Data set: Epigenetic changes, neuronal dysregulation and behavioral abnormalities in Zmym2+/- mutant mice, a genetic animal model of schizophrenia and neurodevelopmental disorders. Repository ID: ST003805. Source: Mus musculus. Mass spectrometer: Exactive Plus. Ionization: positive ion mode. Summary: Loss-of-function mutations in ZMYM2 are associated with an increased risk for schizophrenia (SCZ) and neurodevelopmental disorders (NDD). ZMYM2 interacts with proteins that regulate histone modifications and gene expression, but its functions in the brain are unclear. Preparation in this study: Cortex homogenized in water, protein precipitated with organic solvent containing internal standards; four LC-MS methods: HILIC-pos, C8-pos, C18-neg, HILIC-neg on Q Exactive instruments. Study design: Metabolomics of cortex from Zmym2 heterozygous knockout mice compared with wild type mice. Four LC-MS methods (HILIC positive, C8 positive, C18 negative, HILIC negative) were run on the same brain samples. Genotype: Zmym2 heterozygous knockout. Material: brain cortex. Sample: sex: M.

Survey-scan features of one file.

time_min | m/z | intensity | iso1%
5.31 | 313.273 | 4.6e8 | 21
5.31 | 348.311 | 2.4e8 | 21
5.31 | 239.237 | 3.3e7 | 21
5.31 | 257.247 | 1.3e7 | 19
5.31 | 221.226 | 4.7e6 | -
5.31 | 271.263 | 4.1e6 | 20
5.31 | 691.529 | 1.4e6 | 52
5.31 | 222.230 | 1.4e6 | -
5.32 | 415.237 | 1.1e6 | 22
5.33 | 429.252 | 1.1e6 | -
5.33 | 363.329 | 3.7e6 | 13
5.33 | 745.513 | 1.4e6 | -
5.35 | 421.253 | 1.3e6 | -
5.35 | 282.279 | 1.9e6 | 22
5.40 | 566.348 | 2.8e6 | 35
5.42 | 346.274 | 1.0e7 | 25
5.42 | 351.229 | 1.2e6 | 27
5.45 | 322.274 | 1.1e7 | 21
5.46 | 327.229 | 3.0e6 | 21
5.50 | 363.253 | 1.2e7 | 25
5.50 | 385.235 | 3.6e6 | -
5.50 | 394.295 | 1.6e6 | 28
5.51 | 386.238 | 8.9e5 | 14
5.52 | 524.371 | 1.9e7 | 29
5.52 | 546.353 | 1.7e6 | 28
5.54 | 482.324 | 4.5e6 | 26
5.57 | 379.282 | 2.7e6 | 25
5.61 | 408.308 | 1.0e6 | 24
5.63 | 362.326 | 9.4e5 | 24
5.63 | 367.282 | 8.0e6 | 22
5.63 | 345.300 | 2.3e6 | 22
5.63 | 327.289 | 9.5e5 | 22
5.69 | 236.071 | 1.1e7 | 10
5.74 | 377.269 | 8.8e5 | 24
5.75 | 337.271 | 1.2e6 | 19
5.75 | 339.287 | 1.0e6 | 21
5.75 | 408.309 | 8.9e5 | 23
5.77 | 449.154 | 7.4e5 | -
5.78 | 284.295 | 2.8e6 | 20
5.84 | 381.297 | 7.3e6 | 23
5.84 | 359.315 | 2.5e6 | 22
5.84 | 341.305 | 1.4e6 | 23
5.84 | 594.380 | 1.3e6 | 35
5.90 | 466.329 | 9.1e5 | 30
5.91 | 363.286 | 1.0e6 | 24
5.92 | 594.379 | 2.8e6 | 35
5.92 | 554.175 | 7.3e5 | 44
5.93 | 466.275 | 1.6e6 | -
5.94 | 449.284 | 1.3e6 | -
5.94 | 310.310 | 1.9e6 | 24
5.95 | 741.611 | 9.1e6 | -
5.95 | 391.360 | 5.1e6 | 15
5.95 | 457.283 | 8.3e5 | -
5.96 | 359.315 | 5.4e8 | 23
5.96 | 376.342 | 2.4e8 | 23
5.96 | 341.305 | 2.0e8 | 24
5.96 | 267.268 | 1.9e7 | 19
5.96 | 285.278 | 5.9e6 | 26
5.96 | 368.424 | 1.7e6 | 35
5.96 | 249.257 | 3.6e6 | 22
5.96 | 299.294 | 2.1e6 | 21
5.96 | 742.637 | 1.2e6 | 61
5.96 | 381.297 | 1.9e8 | 23
5.96 | 739.605 | 7.5e7 | 46
5.96 | 397.271 | 5.5e6 | 24
5.97 | 390.357 | 2.1e7 | -
5.97 | 742.612 | 1.4e6 | -
5.97 | 350.305 | 7.6e5 | 32
5.97 | 443.268 | 9.4e5 | -
6.04 | 594.380 | 2.7e6 | 38
6.13 | 422.326 | 1.6e6 | 24
6.13 | 391.284 | 9.7e6 | 26
6.13 | 413.266 | 3.7e6 | 26
6.16 | 336.326 | 8.9e5 | 24
6.22 | 353.266 | 1.1e6 | -
6.23 | 371.316 | 4.0e6 | 23
6.23 | 393.298 | 1.4e6 | 22
6.23 | 402.358 | 8.0e5 | 25
6.38 | 236.072 | 1.1e7 | 11
6.43 | 365.303 | 1.0e6 | 24
6.45 | 425.339 | 1.2e6 | 30
6.59 | 376.297 | 1.0e6 | 27
6.59 | 338.342 | 5.9e7 | 23
6.59 | 360.323 | 1.6e7 | 24
6.59 | 369.384 | 7.6e6 | 24
6.59 | 675.676 | 1.5e6 | 55
6.59 | 697.658 | 1.4e6 | 47
6.59 | 573.406 | 9.8e5 | 39
6.59 | 551.424 | 8.2e5 | 35
6.60 | 778.632 | 7.9e5 | 52
6.63 | 409.329 | 1.0e7 | 27
6.63 | 387.347 | 3.5e6 | 25
6.64 | 404.373 | 2.4e6 | 27
6.64 | 369.336 | 1.0e6 | 27
6.64 | 644.426 | 7.4e5 | 38
6.65 | 622.444 | 1.3e7 | 34
6.70 | 477.369 | 1.2e6 | 31
6.70 | 419.316 | 2.8e7 | 28
6.70 | 450.358 | 5.1e6 | -
6.73 | 451.361 | 1.5e6 | -
6.74 | 457.271 | 1.2e6 | 28
6.74 | 441.297 | 1.3e7 | 28
6.74 | 859.606 | 1.1e6 | 58
6.74 | 654.380 | 8.3e5 | 40
6.91 | 439.355 | 1.3e6 | 32
7.00 | 433.331 | 9.1e5 | 30
7.15 | 340.357 | 1.0e6 | 24
7.25 | 366.373 | 8.5e5 | 27
7.31 | 437.360 | 1.6e6 | 27
7.34 | 427.378 | 8.6e5 | 27
7.38 | 447.347 | 1.6e6 | 32
7.38 | 469.329 | 9.5e5 | 29
7.51 | 409.344 | 2.7e6 | 30
7.51 | 369.352 | 7.3e7 | 29
7.58 | 531.408 | 4.2e6 | 33
7.62 | 564.429 | 2.2e6 | 32
7.69 | 884.544 | 1.3e6 | 58
7.94 | 465.392 | 9.0e5 | 28
7.97 | 657.235 | 1.1e6 | 28
7.98 | 568.567 | 8.8e5 | 42
8.02 | 441.298 | 1.3e6 | -
8.07 | 881.516 | 1.2e6 | -
8.09 | 880.513 | 2.3e6 | -
8.14 | 754.539 | 8.5e5 | 48
8.25 | 804.554 | 2.9e6 | 50
8.26 | 762.507 | 1.2e6 | 46
8.30 | 536.165 | 2.1e6 | 47
8.30 | 796.507 | 1.1e6 | 42
8.31 | 813.497 | 2.5e6 | 45
8.31 | 706.538 | 9.2e7 | 43
8.31 | 728.520 | 1.2e7 | 42
8.31 | 780.553 | 6.1e6 | 50
8.31 | 900.555 | 1.3e6 | 66
8.31 | 738.506 | 1.1e6 | 46
8.32 | 773.945 | 3.2e6 | 87
8.32 | 802.535 | 9.0e5 | -
8.33 | 366.139 | 1.2e6 | 18
8.33 | 878.569 | 5.2e6 | 58
8.34 | 836.522 | 3.0e6 | 56
8.34 | 550.629 | 1.2e6 | 39
8.35 | 703.575 | 1.3e7 | 46
8.35 | 725.556 | 3.3e6 | 42
8.35 | 808.512 | 1.7e6 | 49
8.36 | 859.533 | 2.0e6 | 53
8.37 | 876.559 | 6.4e6 | 51
8.37 | 599.503 | 3.9e6 | 46
8.37 | 881.515 | 2.0e6 | 57
8.39 | 854.569 | 8.9e6 | 56
8.39 | 831.572 | 1.8e6 | -
8.40 | 812.522 | 2.1e6 | 49
8.40 | 725.517 | 3.6e6 | 42
8.40 | 830.569 | 3.4e6 | -
8.40 | 788.520 | 1.4e6 | 50
8.40 | 748.569 | 1.2e6 | 46
8.41 | 768.554 | 7.5e5 | 44
8.42 | 756.549 | 2.3e6 | 44
8.46 | 822.522 | 1.3e6 | 43
8.47 | 732.553 | 1.5e8 | 44
8.47 | 754.535 | 1.7e7 | 43
8.47 | 839.512 | 3.1e6 | 44
8.47 | 755.036 | 9.0e5 | -
8.47 | 770.509 | 8.3e5 | 54
8.47 | 690.507 | 7.4e5 | 37
8.47 | 838.536 | 7.4e5 | -
8.48 | 728.603 | 1.0e6 | -
8.49 | 834.527 | 4.2e6 | -
8.49 | 560.501 | 2.8e6 | 39
8.49 | 596.597 | 2.6e6 | 41
8.49 | 808.561 | 1.7e6 | 47
8.49 | 740.545 | 1.3e6 | 51
8.49 | 538.519 | 2.6e6 | 40
8.50 | 835.530 | 2.1e6 | 32
8.50 | 520.508 | 1.0e6 | 34
8.51 | 902.574 | 5.1e6 | 50
8.51 | 625.518 | 3.0e6 | 43
8.51 | 751.571 | 5.5e6 | 47
8.51 | 907.529 | 1.6e6 | 52
8.52 | 729.590 | 3.3e7 | 47
8.53 | 884.542 | 4.2e6 | 86
8.53 | 751.532 | 1.2e6 | 42
8.54 | 742.534 | 1.7e6 | 54
8.55 | 766.579 | 5.0e6 | 50
8.55 | 913.529 | 1.6e6 | 62
8.56 | 720.553 | 2.4e7 | 43
8.56 | 810.524 | 8.6e5 | 49
8.56 | 828.550 | 2.2e7 | 48
8.56 | 744.598 | 5.2e6 | 52
8.56 | 726.586 | 1.6e6 | 39
8.56 | 807.493 | 1.6e6 | -
8.56 | 856.584 | 1.4e6 | 69
8.56 | 807.509 | 1.2e6 | -
8.56 | 844.523 | 1.1e6 | 47
8.58 | 806.569 | 4.4e8 | 51
8.58 | 764.522 | 1.2e8 | 47
8.58 | 786.503 | 8.7e6 | 47
8.58 | 864.620 | 8.7e5 | 61
8.58 | 808.490 | 8.1e5 | -
8.59 | 532.439 | 9.2e5 | 34
8.61 | 758.569 | 1.3e8 | 46
8.61 | 780.551 | 6.5e6 | 48
